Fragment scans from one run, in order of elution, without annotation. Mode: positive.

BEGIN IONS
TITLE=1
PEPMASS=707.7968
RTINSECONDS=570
89.0586 5
99.0797 2
115.0741 2
117.0901 3
123.0409 5
133.0843 2
137.0556 3
157.1189 2
175.1329 2
177.1091 2
179.1033 2
181.0811 4
183.0581 2
191.1257 2
193.0840 3
195.0970 2
197.0749 4
209.0773 2
223.0926 2
233.1709 2
237.1067 3
251.1207 3
255.1196 2
271.1148 2
281.0950 2
295.1478 2
311.1440 2
313.1564 2
329.1551 4
345.1509 2
385.1779 3
387.1962 2
403.1934 3
705.3669 2
705.5114 2
707.7929 100
END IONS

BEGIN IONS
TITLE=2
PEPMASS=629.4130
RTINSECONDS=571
123.0392 17
123.0777 4
137.0560 11
177.0856 5
179.0676 8
179.1014 5
181.0808 10
183.0600 4
191.0644 4
195.0966 8
197.0773 11
207.0944 4
209.0759 5
223.0930 6
235.1283 5
237.1065 11
251.1224 5
253.1036 5
253.1360 7
255.1184 9
267.1168 6
271.1111 5
295.1465 5
307.1486 4
311.1446 7
313.1603 5
323.1443 5
325.1602 7
329.1570 15
341.1497 5
371.1603 4
385.1802 4
627.3248 6
627.4598 4
627.8942 6
629.4109 100
END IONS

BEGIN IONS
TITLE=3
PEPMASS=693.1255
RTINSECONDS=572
89.0600 2
99.0808 2
115.0724 2
117.0893 5
123.0417 5
123.0788 2
133.0854 3
137.0554 4
153.0520 1
175.1337 2
177.1122 3
179.1071 2
181.0830 3
193.0831 2
195.0983 3
197.0774 3
207.0996 1
209.0784 4
237.1096 2
255.1215 2
267.1180 2
293.1360 1
295.1468 2
309.1668 2
329.1515 3
341.1541 2
343.1741 2
349.1808 2
385.1787 3
387.1990 2
393.2100 2
403.1915 2
447.2909 2
533.3266 2
691.3613 2
693.1213 100
END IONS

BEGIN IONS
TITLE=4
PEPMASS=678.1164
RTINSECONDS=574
89.0586 2
99.0811 2
115.0746 3
117.0901 3
123.0408 9
133.0835 3
137.0563 5
165.0890 2
177.1112 2
179.0666 2
181.0830 3
193.0827 2
195.0991 2
197.0769 5
207.0964 2
209.0757 3
211.0919 4
223.0919 2
233.1712 2
237.1076 3
255.1202 3
267.1185 2
295.1500 2
323.1411 2
329.1622 3
330.1595 2
385.1805 2
387.1955 2
538.5144 2
675.4281 5
675.4939 3
675.6785 5
675.9312 6
676.1805 2
676.4372 2
678.1128 100
END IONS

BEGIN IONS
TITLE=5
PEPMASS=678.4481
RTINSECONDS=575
89.0608 2
117.0892 2
123.0427 4
123.1169 2
133.0852 2
137.0562 3
165.0871 2
175.1344 2
181.0823 3
183.0638 3
193.0843 2
195.0998 2
197.0761 5
197.1127 2
209.0768 3
211.0945 3
223.0935 2
237.1079 2
255.1194 3
267.1165 2
271.1171 3
307.1497 3
323.1454 2
329.1541 4
341.1543 1
369.1872 2
389.2433 2
407.2296 2
447.2918 2
505.3296 2
675.4296 2
675.4673 2
675.5109 2
675.6772 2
676.4213 2
678.4449 100
END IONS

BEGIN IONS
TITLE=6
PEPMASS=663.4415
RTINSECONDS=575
89.0603 3
115.0731 3
117.0907 7
123.0413 8
123.0803 2
123.1151 2
133.0842 2
137.0564 6
175.1310 4
179.0695 2
179.1064 3
181.0811 4
183.0627 3
195.0965 3
197.0787 4
209.0760 3
211.0916 4
223.0948 2
237.1089 3
255.1182 3
267.1210 3
271.1145 3
295.1481 3
325.1596 3
329.1576 6
341.1505 2
389.2507 2
435.2510 2
447.2937 3
495.2689 3
621.4130 2
661.3323 3
661.4375 3
661.4922 3
661.5284 3
663.4381 100
END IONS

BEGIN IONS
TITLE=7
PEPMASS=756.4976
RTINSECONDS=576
87.0423 2
89.0596 4
99.0793 2
101.0592 3
103.0752 2
123.0411 6
129.0886 2
133.0849 7
137.0555 3
147.1006 4
158.0908 2
159.1368 2
177.1102 3
181.0814 2
191.1261 2
197.0781 3
199.0945 2
205.1420 2
209.0765 4
213.1077 2
223.0929 2
235.1270 2
237.1064 2
255.1199 2
267.1151 2
295.1522 2
315.1729 2
367.2105 2
381.1819 2
385.1804 2
397.1796 2
399.2009 2
403.2359 2
753.4728 2
754.3782 2
756.4941 100
END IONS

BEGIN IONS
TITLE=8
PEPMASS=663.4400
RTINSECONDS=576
87.0439 2
117.0900 4
123.0399 5
123.0785 2
137.0564 3
138.0615 2
153.0511 2
157.1216 2
175.1301 3
179.1054 2
181.0843 3
193.0813 2
197.0775 6
207.0968 2
209.0761 2
211.0918 2
233.1721 2
237.1107 2
255.1172 3
267.1198 2
323.1478 2
327.1381 2
329.1542 3
345.1503 2
447.2869 2
448.2938 2
495.2658 2
505.3351 2
551.3263 2
563.3719 2
601.5064 2
660.5197 3
661.3349 2
661.4352 2
661.5276 3
663.4362 100
END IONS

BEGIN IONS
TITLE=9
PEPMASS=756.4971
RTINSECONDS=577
87.0431 3
89.0587 7
103.0748 3
113.0589 2
117.0902 3
123.0405 6
123.0784 3
133.0846 14
137.0555 3
139.0754 2
147.1000 5
159.1372 2
161.1163 2
175.1315 2
177.1110 5
181.0825 4
191.1251 4
195.0988 3
197.0775 5
209.0751 4
211.0929 4
221.1118 2
237.1084 5
251.1236 3
253.1052 3
255.1199 3
267.1189 3
271.1497 2
329.1538 3
341.1575 2
369.1858 2
381.1849 2
385.1793 2
399.1938 2
417.2483 2
756.4934 100
END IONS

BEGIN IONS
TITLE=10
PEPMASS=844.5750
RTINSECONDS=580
87.0437 1
89.0587 1
99.0811 1
103.0755 1
115.0736 1
117.0906 2
123.0414 1
133.0852 2
137.0561 1
147.1006 1
157.1033 1
159.1375 1
175.1297 1
177.1107 1
181.0820 1
186.1225 1
193.0811 1
195.0986 1
197.0765 1
223.0918 1
233.1749 1
253.1036 1
313.1950 1
331.2086 1
389.2460 1
447.2898 1
505.3312 2
563.3701 2
621.4130 2
679.4545 2
680.4577 1
737.4921 1
738.4992 1
795.5428 1
841.4035 1
844.5744 100
END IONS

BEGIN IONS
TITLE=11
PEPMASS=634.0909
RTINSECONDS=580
109.1004 2
117.0901 3
123.0409 3
123.0795 3
137.0563 2
151.0730 2
157.1220 2
175.1304 3
181.0792 2
193.0824 3
195.0954 2
197.0776 4
209.0750 2
211.0918 3
223.0923 3
237.1062 3
255.1195 5
271.1144 3
283.1120 2
311.1472 3
313.1969 2
329.1560 8
341.1561 3
446.2838 2
447.2863 3
571.5078 4
631.3241 2
631.3972 6
631.4445 2
631.5200 4
631.6523 9
631.9020 5
632.1611 6
632.4056 3
632.5147 3
634.0848 100
END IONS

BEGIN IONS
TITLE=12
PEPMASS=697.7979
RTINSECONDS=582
89.0586 2
99.0789 2
115.0748 1
117.0913 2
123.0413 5
133.0850 2
137.0559 3
147.0993 2
175.1322 3
177.1124 3
181.0828 2
193.0837 2
195.0989 1
197.0773 3
209.0757 1
211.0933 3
223.0923 1
235.1281 2
237.1109 3
251.1236 2
255.1184 2
265.1042 2
267.1181 2
269.1320 2
271.1109 2
295.1528 3
329.1565 2
337.2108 1
341.1579 2
366.2304 1
381.1858 1
397.1824 1
417.2591 2
419.2537 2
695.4469 2
697.7926 100
END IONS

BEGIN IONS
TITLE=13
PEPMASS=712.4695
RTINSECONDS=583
89.0593 3
99.0803 1
108.0849 2
117.0900 3
123.0404 4
133.0854 3
137.0567 3
147.1017 2
175.1321 2
177.1114 2
181.0824 3
193.0818 3
195.0976 2
197.0747 3
209.0774 2
211.0925 2
221.1111 1
223.0921 1
237.1046 2
251.1204 1
253.1033 2
255.1176 2
271.1154 1
281.1330 1
293.1715 1
311.1436 2
329.1501 2
341.1481 1
357.1454 1
385.1805 1
387.1988 1
389.2471 1
447.2835 2
505.3322 2
697.4326 2
712.4684 100
END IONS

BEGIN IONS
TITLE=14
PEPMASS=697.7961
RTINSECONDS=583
87.0430 1
99.0795 1
115.0746 2
117.0903 2
123.0409 6
133.0860 2
137.0558 2
175.1321 2
177.0870 1
177.1122 2
179.0665 2
181.0821 4
193.0817 3
195.0968 3
197.0777 3
209.0770 2
211.0927 2
223.0911 2
233.1728 1
237.1088 2
251.1251 1
255.1169 2
267.1151 2
271.1104 1
305.1651 1
307.1514 1
309.1664 2
311.1452 1
323.1432 1
325.1585 1
329.1578 2
353.1572 1
447.2848 1
695.3498 1
695.4145 1
697.7922 100
END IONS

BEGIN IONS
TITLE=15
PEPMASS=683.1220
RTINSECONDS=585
87.0436 2
115.0756 2
117.0906 4
121.0603 2
123.0403 5
133.0856 2
137.0562 3
175.1315 3
181.0822 3
186.1204 2
193.0814 2
195.0975 2
197.0767 3
209.0771 2
211.0921 2
223.0906 2
233.1717 2
237.1075 3
251.1217 3
253.1049 2
255.1199 2
267.1191 2
295.1483 1
311.1437 2
323.1434 3
329.1537 2
337.1633 1
341.1553 2
365.1920 2
381.1814 2
389.2477 2
447.2859 2
679.6870 3
681.3221 2
681.4180 2
683.1163 100
END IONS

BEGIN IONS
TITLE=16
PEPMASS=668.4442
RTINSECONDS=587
115.0745 3
117.0894 5
123.0400 5
123.0807 3
137.0557 4
175.1321 2
177.0862 2
181.0815 4
193.0792 3
195.0959 4
197.0750 4
209.0759 2
211.0927 3
221.1135 2
223.0946 3
237.1062 6
239.0884 3
239.1261 2
251.1246 2
253.1016 2
253.1365 2
255.1161 4
265.1411 2
311.1419 2
325.1556 2
329.1518 6
337.1595 2
345.1472 2
353.1533 2
369.1866 2
381.1831 2
505.3303 2
665.4335 2
668.4394 100
END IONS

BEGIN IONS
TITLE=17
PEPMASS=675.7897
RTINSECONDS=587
89.0587 39
97.0639 28
117.0899 49
123.0406 100
123.0788 33
133.0852 28
137.0560 55
151.0836 35
175.1313 65
181.0818 68
183.0607 44
195.0965 29
197.0773 65
209.0755 43
211.0911 35
237.1049 33
255.1178 43
295.1437 27
313.1561 30
319.1669 33
329.1527 81
341.1555 28
369.1864 28
377.2057 26
389.2474 49
432.2643 36
435.2536 33
438.2800 25
447.2934 30
461.2881 28
490.3059 32
505.3305 29
673.3324 26
673.4445 30
673.4808 30
673.5493 41
END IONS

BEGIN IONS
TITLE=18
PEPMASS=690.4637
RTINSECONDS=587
87.0433 27
117.0900 43
123.0408 100
123.0796 29
133.0845 61
137.0564 60
139.0735 25
175.1313 35
177.0883 24
179.0656 25
179.1028 24
181.0813 47
183.0611 33
195.0986 45
197.0754 65
209.0762 37
211.0892 36
237.1080 30
239.0860 27
239.1240 30
251.1238 29
253.1016 30
255.1177 42
267.1177 23
271.1112 26
329.1521 73
385.1787 31
387.1897 33
389.2474 44
403.1879 30
425.2581 40
447.2908 31
621.4047 34
668.4414 33
687.5423 59
688.5432 24
END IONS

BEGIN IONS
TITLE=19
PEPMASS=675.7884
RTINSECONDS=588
89.0583 30
117.0899 49
123.0395 85
133.0848 44
137.0564 77
151.0844 34
157.1201 32
175.1308 55
179.0660 30
181.0818 66
193.0815 35
195.0956 37
197.0760 69
209.0758 66
211.0916 44
223.0932 30
237.1084 54
239.0871 30
255.1167 48
271.1122 42
313.1558 44
329.1544 100
369.1818 47
389.2461 51
403.2388 44
409.2593 33
432.2668 44
447.2896 66
461.2849 36
490.3065 32
505.3286 32
519.3272 42
563.3673 36
621.4090 42
673.4758 37
673.5225 49
END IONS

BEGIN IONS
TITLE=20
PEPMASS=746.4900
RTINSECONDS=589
89.0592 4
99.0787 2
103.0745 1
115.0744 3
117.0910 2
123.0393 4
133.0841 4
137.0567 1
147.0991 2
175.1298 1
177.1095 2
181.0816 3
191.1233 2
195.0945 2
197.0768 3
209.0776 1
223.0909 2
237.1071 1
255.1158 2
267.1145 2
283.1122 1
293.1666 1
311.1421 1
329.1542 3
367.1675 1
367.2163 1
381.1830 2
387.2005 1
417.2534 1
427.2215 1
441.2039 1
443.2222 2
461.7922 1
739.4692 1
743.5789 2
746.4863 100
END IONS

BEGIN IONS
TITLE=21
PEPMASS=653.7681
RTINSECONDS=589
87.0433 2
99.0797 3
108.0833 2
109.1001 2
117.0896 4
123.0398 6
123.0786 2
137.0563 3
157.1205 2
175.1325 2
181.0812 3
193.0795 2
195.0962 3
197.0744 5
209.0746 4
221.1114 2
223.0913 2
237.1062 4
251.1236 2
253.1011 2
255.1158 3
295.1469 2
309.1616 2
311.1410 2
313.1581 2
329.1529 5
331.2022 2
351.1763 2
367.1690 2
381.1791 2
389.2428 2
447.2898 3
449.2634 2
563.3595 2
621.4122 2
653.7626 100
END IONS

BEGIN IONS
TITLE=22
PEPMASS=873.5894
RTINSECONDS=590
89.0585 1
99.0789 1
115.0742 1
117.0889 2
123.0403 1
133.0851 1
137.0543 1
157.1190 1
175.1305 1
177.1109 1
186.1206 1
209.0741 1
233.1729 1
331.2076 1
389.2457 1
447.2846 2
505.3293 2
563.3708 2
621.4104 1
679.4517 2
680.4554 1
737.4906 2
738.4958 1
795.5353 2
853.5742 1
854.5640 1
873.5899 100
END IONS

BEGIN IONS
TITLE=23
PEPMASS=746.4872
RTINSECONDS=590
89.0578 3
99.0782 2
103.0755 2
117.0884 2
123.0408 4
133.0848 4
137.0553 3
147.1006 2
175.1300 1
177.1106 2
179.0656 2
181.0816 2
191.1258 2
195.0952 1
197.0756 2
209.0765 2
211.0929 2
221.1127 1
223.0884 1
237.1072 2
253.1006 2
255.1174 3
295.1449 2
311.1414 2
329.1530 3
369.1841 2
385.1800 2
387.1909 1
403.1917 1
415.1884 1
417.2475 1
533.3259 1
743.4665 1
743.5995 1
744.4984 1
746.4869 100
END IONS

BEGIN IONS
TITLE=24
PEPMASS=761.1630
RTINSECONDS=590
89.0584 7
99.0791 2
103.0741 2
117.0895 2
123.0396 6
133.0833 7
137.0555 2
147.0985 3
159.1375 2
175.1297 2
177.1079 4
179.0641 2
181.0804 2
191.1252 3
195.0981 2
197.0762 3
199.0919 2
211.0906 2
237.1031 2
253.1017 2
255.1186 2
267.1160 2
329.1572 2
341.1521 2
373.2159 2
385.1794 3
387.1909 2
403.1869 2
415.1869 2
563.3623 2
621.3949 1
758.5832 2
759.3638 2
759.4659 2
759.5929 2
761.1602 100
END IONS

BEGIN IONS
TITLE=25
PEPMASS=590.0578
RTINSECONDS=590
123.0400 9
123.0793 2
137.0550 4
179.0650 2
179.1023 2
181.0798 6
183.0593 3
193.0793 4
195.0963 4
197.0757 6
209.0760 3
211.0923 3
235.1267 2
237.1054 2
251.1223 2
253.0994 3
255.1153 4
267.1191 3
271.1117 3
295.1515 2
311.1427 2
313.1569 3
329.1549 6
345.1496 2
380.2416 2
389.2429 2
409.2603 2
447.2858 4
529.4531 3
530.4578 2
587.4113 3
587.4971 12
587.5401 13
588.4916 6
588.5487 7
590.0552 100
END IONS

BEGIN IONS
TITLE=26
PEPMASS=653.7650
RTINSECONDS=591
117.0899 1
123.0401 5
137.0550 2
139.0725 1
157.1200 1
166.1263 1
175.1312 1
181.0803 2
195.0965 3
197.0763 3
209.0737 1
211.0917 1
221.1134 1
223.0886 2
237.1055 2
249.1042 1
255.1158 2
267.1145 1
295.1117 1
295.1453 1
307.1490 1
329.1520 1
351.1751 2
357.1453 1
388.2368 1
389.2462 2
446.2794 2
447.2821 2
475.8019 1
505.3271 2
533.3387 1
563.3677 1
621.4091 1
651.4150 1
653.7615 100
END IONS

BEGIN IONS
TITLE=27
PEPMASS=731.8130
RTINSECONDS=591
87.0438 1
89.0588 3
99.0785 2
117.0897 3
123.0396 3
133.0839 4
137.0548 4
153.0523 1
157.1192 1
175.1308 1
177.1092 2
181.0799 2
186.1199 1
191.1246 1
195.0952 2
197.0749 3
209.0754 2
213.1052 1
233.1726 1
237.1070 1
251.1211 2
255.1161 2
267.1158 1
325.1565 1
329.1530 2
357.1451 1
369.1833 1
387.1927 2
397.1719 1
417.2502 1
425.2090 1
449.2671 1
593.3754 1
729.3510 2
729.5530 2
731.8094 100
END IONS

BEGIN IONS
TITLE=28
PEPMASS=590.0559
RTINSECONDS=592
123.0395 9
123.0791 3
137.0548 5
139.0702 2
179.0640 3
181.0814 6
183.0607 4
193.0810 2
195.0961 5
197.0753 10
209.0757 3
211.0899 3
221.1129 3
223.0903 3
235.1251 3
237.1053 4
239.1203 2
255.1154 5
267.1171 3
283.1113 3
309.1595 2
311.1405 3
313.1577 3
313.1926 2
329.1508 8
389.2420 2
409.2570 2
447.2843 3
505.3221 2
529.4520 4
587.2840 2
587.4911 13
587.5339 16
588.4885 5
588.5413 8
590.0544 100
END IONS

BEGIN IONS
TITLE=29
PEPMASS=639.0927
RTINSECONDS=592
117.0899 4
123.0395 8
123.0776 3
137.0547 6
157.1201 3
175.1302 3
181.0790 3
193.0813 3
195.0948 2
197.0756 6
209.0757 4
211.0910 3
223.0890 2
235.1250 3
237.1064 4
251.1210 3
253.1000 3
255.1135 3
271.1128 3
279.1168 2
281.1320 3
295.1459 3
307.1490 2
323.1417 2
329.1548 4
337.1550 3
341.1504 3
347.1957 2
389.2475 4
447.2866 4
463.2804 3
505.3293 3
635.6552 3
637.2960 3
637.3287 3
639.0855 100
END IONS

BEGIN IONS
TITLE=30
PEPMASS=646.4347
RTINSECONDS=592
115.0720 23
123.0407 67
137.0566 22
179.1033 27
181.0817 63
183.0581 18
186.1204 25
195.0976 22
197.0738 55
207.0995 19
209.0754 25
211.0898 25
235.1272 25
237.1063 25
251.1205 32
255.1147 27
267.1145 19
269.1318 29
307.1479 23
311.1428 21
313.1605 20
329.1528 85
341.1518 32
343.1668 21
388.2386 23
389.2501 42
417.2524 19
438.2805 20
446.2775 19
447.2854 31
475.3020 24
505.3219 19
533.3424 18
591.3629 18
643.5144 100
644.5209 64
END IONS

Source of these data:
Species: Mus musculus
Acquired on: maXis
Preparation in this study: Fecal samples extracted with methanol; C18 reversed-phase UHPLC, Bruker maXis Impact, positive polarity LC-MS/MS.
Run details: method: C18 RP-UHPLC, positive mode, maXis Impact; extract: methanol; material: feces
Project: SEED Mouse Fecal
MassIVE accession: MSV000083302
